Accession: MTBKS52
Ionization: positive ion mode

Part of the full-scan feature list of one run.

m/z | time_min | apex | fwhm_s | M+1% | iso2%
130.969 | 4.35 | 6.0e1 | 4 | - | -
159.958 | 4.35 | 1.2e1 | 4 | - | -
141.960 | 4.38 | 4.5e1 | 17 | - | -
815.185 | 4.38 | 1.5e1 | 3 | - | -
566.148 | 4.39 | 3.6e1 | 3 | - | -
611.166 | 4.39 | 2.9e1 | 3 | - | -
518.222 | 4.39 | 1.7e1 | 4 | - | -
197.077 | 4.40 | 5.4e1 | 3 | - | -
105.034 | 4.40 | 4.8e1 | 4 | - | -
115.967 | 4.41 | 1.2e1 | 8 | - | -
1435.314 | 4.41 | 1.2e1 | 3 | - | -
789.800 | 4.41 | 2.3e1 | 5 | - | -
665.084 | 4.41 | 2.2e1 | 4 | - | -
841.130 | 4.42 | 6.4e1 | 3 | - | -
840.113 | 4.42 | 6.1e1 | 4 | - | -
421.060 | 4.42 | 3.0e1 | 4 | - | -
186.961 | 4.42 | 2.9e1 | 5 | - | -
1573.410 | 4.42 | 2.9e1 | 3 | - | -
652.116 | 4.42 | 1.3e1 | 4 | - | -
785.183 | 4.43 | 4.1e1 | 3 | - | -
802.178 | 4.43 | 3.9e1 | 5 | - | -
177.054 | 4.43 | 2.7e1 | 3 | - | -
593.149 | 4.44 | 2.4e1 | 4 | - | -
581.155 | 4.46 | 1.2e1 | 6 | - | -
154.987 | 4.46 | 1.1e1 | 3 | - | -
113.964 | 4.47 | 6.4e1 | 33 | - | -
112.014 | 4.47 | 1.5e1 | 4 | - | -
611.157 | 4.48 | 5.7e1 | 9 | - | -
111.986 | 4.48 | 2.1e1 | 9 | - | -
158.001 | 4.51 | 1.5e1 | 7 | - | -
801.213 | 4.52 | 6.8e1 | 3 | - | -
653.146 | 4.52 | 4.4e1 | 5 | - | -
716.150 | 4.52 | 1.8e1 | 3 | - | -
112.954 | 4.52 | 1.1e1 | 7 | - | -
141.958 | 4.53 | 3.9e1 | 7 | - | -
114.971 | 4.53 | 1.4e1 | 10 | - | -
279.168 | 4.54 | 5.6e1 | 3 | - | -
565.163 | 4.54 | 2.8e1 | 6 | - | -
593.155 | 4.55 | 4.5e1 | 7 | - | -
145.930 | 4.55 | 1.6e1 | 5 | - | -
143.963 | 4.55 | 1.2e1 | 4 | - | -
110.017 | 4.56 | 1.5e1 | 11 | - | -
434.123 | 4.57 | 3.8e1 | 3 | - | -
128.951 | 4.57 | 5.1e1 | 17 | - | -
755.181 | 4.58 | 2.5e1 | 4 | - | -
112.015 | 4.60 | 1.9e1 | 15 | - | -
819.196 | 4.61 | 4.2e1 | 4 | - | -
342.213 | 4.63 | 1.7e1 | 4 | - | -
461.765 | 4.63 | 1.6e1 | 3 | 39 | -
141.957 | 4.63 | 3.6e1 | 10 | - | -
186.961 | 4.65 | 3.3e1 | 9 | - | -
312.135 | 4.65 | 1.1e1 | 3 | - | -
311.127 | 4.66 | 4.1e1 | 3 | - | -
341.134 | 4.66 | 3.0e1 | 3 | - | -
111.984 | 4.66 | 2.0e1 | 6 | - | -
115.960 | 4.66 | 1.4e1 | 3 | - | -
303.053 | 4.68 | 2.8e1 | 2 | - | -
165.055 | 4.69 | 3.5e1 | 3 | - | -
577.161 | 4.69 | 2.9e1 | 8 | - | -
289.987 | 4.69 | 2.7e1 | 3 | - | -
169.979 | 4.71 | 1.3e1 | 4 | - | -
145.934 | 4.72 | 1.3e1 | 4 | - | -
159.967 | 4.73 | 1.4e1 | 11 | - | -
100.508 | 4.74 | 1.2e1 | 5 | - | -
186.957 | 4.74 | 3.9e1 | 4 | - | -
447.087 | 4.74 | 2.0e1 | 3 | - | -
545.057 | 4.74 | 1.5e1 | 2 | - | -
625.145 | 4.75 | 1.3e1 | 6 | - | -
595.161 | 4.76 | 5.4e1 | 3 | - | -
154.994 | 4.76 | 1.5e1 | 5 | - | -
478.109 | 4.79 | 1.9e1 | 4 | - | -
141.959 | 4.80 | 4.1e1 | 4 | - | -
577.144 | 4.82 | 4.4e1 | 5 | - | -
111.018 | 4.82 | 4.4e1 | 54 | - | -
595.164 | 4.83 | 5.1e1 | 12 | - | -
115.961 | 4.84 | 1.6e1 | 4 | - | -
111.983 | 4.85 | 1.7e1 | 6 | - | -
856.134 | 4.85 | 4.5e1 | 3 | 57 | -
428.071 | 4.85 | 3.9e1 | 4 | 56 | -
828.165 | 4.85 | 3.0e1 | 4 | - | -
429.071 | 4.85 | 2.7e1 | 5 | - | -
624.290 | 4.85 | 1.3e1 | 4 | - | -
177.055 | 4.86 | 6.5e1 | 6 | 19 | -
678.084 | 4.86 | 3.8e1 | 3 | - | -
1627.321 | 4.86 | 1.2e1 | 2 | - | -
649.075 | 4.89 | 2.0e1 | 3 | - | -
798.164 | 4.89 | 1.7e1 | 3 | - | -
775.201 | 4.90 | 3.2e1 | 4 | - | -
385.129 | 4.90 | 4.3e1 | 2 | - | -
111.981 | 4.92 | 1.7e1 | 7 | - | -
463.116 | 4.92 | 1.5e1 | 3 | - | -
301.073 | 4.93 | 2.4e1 | 4 | - | -
851.263 | 4.93 | 1.7e1 | 4 | - | -
449.120 | 4.93 | 1.1e1 | 6 | - | -
273.164 | 4.95 | 1.4e1 | 5 | - | -
577.153 | 4.96 | 5.3e1 | 12 | - | -
207.066 | 4.96 | 3.4e1 | 5 | - | -
114.974 | 4.96 | 1.5e1 | 6 | - | -
355.116 | 4.96 | 3.3e1 | 5 | - | -
159.961 | 4.96 | 1.2e1 | 4 | - | -
